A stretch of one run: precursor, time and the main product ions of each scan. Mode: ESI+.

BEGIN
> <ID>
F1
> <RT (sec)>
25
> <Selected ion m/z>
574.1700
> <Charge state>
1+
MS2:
174.0389 : 9999
159.0281 : 7846
306.0811 : 6645
136.0621 : 3227
291.0696 : 1200
175.0221 : 693
END

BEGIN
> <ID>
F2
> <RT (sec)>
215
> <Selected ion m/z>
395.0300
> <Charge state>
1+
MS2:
385.0483 : 9999
367.0389 : 9398
370.0225 : 796
352.0154 : 675
181.9175 : 670
164.7959 : 644
196.9140 : 643
143.0221 : 617
196.9473 : 579
END

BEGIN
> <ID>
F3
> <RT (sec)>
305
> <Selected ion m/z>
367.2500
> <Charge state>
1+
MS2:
367.2462 : 9999
138.0554 : 4191
139.0589 : 1095
168.0657 : 796
319.7867 : 713
END

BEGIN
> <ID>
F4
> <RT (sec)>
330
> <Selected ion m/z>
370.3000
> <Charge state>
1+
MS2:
85.0286 : 9999
370.2973 : 2827
268.2643 : 1570
60.0812 : 1210
156.8776 : 248
END

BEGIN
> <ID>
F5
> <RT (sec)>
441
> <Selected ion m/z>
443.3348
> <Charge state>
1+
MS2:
443.3351 : 9999
85.0286 : 2416
321.9180 : 166
146.0910 : 164
59.0791 : 150
END

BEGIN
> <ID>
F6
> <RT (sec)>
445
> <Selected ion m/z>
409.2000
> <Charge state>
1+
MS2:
335.1669 : 9999
333.1529 : 3139
364.2534 : 2697
336.1699 : 1121
255.0692 : 623
283.1169 : 608
169.0266 : 576
147.9967 : 568
366.8147 : 555
334.1612 : 497
52.9568 : 398
END

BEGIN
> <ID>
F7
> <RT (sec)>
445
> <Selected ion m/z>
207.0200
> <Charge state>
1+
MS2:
115.9642 : 9999
133.9749 : 3527
165.1136 : 1184
184.0018 : 1009
165.9913 : 848
148.0873 : 382
124.0867 : 345
166.0986 : 344
116.9724 : 307
156.9908 : 285
78.9955 : 194
56.0094 : 177
END

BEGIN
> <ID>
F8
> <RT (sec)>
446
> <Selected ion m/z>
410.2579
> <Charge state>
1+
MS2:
364.2524 : 9999
335.1655 : 4902
336.1711 : 1676
352.2530 : 1221
365.2578 : 1105
350.2354 : 887
69.0503 : 788
321.2085 : 768
386.6511 : 757
296.0817 : 757
90.9303 : 720
365.3824 : 686
END

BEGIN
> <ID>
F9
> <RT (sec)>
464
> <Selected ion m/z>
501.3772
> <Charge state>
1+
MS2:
501.3774 : 9999
264.2689 : 1045
116.0217 : 177
86.0958 : 159
END

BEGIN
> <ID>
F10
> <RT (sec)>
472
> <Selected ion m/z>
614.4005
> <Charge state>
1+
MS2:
334.1593 : 9999
277.0886 : 1759
332.1436 : 1664
275.0726 : 1625
278.0959 : 671
335.1657 : 567
151.9771 : 563
55.9351 : 561
165.9718 : 561
598.4382 : 544
238.0650 : 533
295.0976 : 532
571.9929 : 504
291.1043 : 472
400.6505 : 459
139.1121 : 438
168.9538 : 414
180.0639 : 399
END

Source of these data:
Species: Mus musculus
Mass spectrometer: Q Exactive
Preparation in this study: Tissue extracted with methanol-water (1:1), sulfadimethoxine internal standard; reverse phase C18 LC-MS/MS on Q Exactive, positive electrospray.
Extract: methanol-water (1:1)
Method: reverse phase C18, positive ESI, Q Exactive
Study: ABX 3D Mouse Plates 1-16
Repository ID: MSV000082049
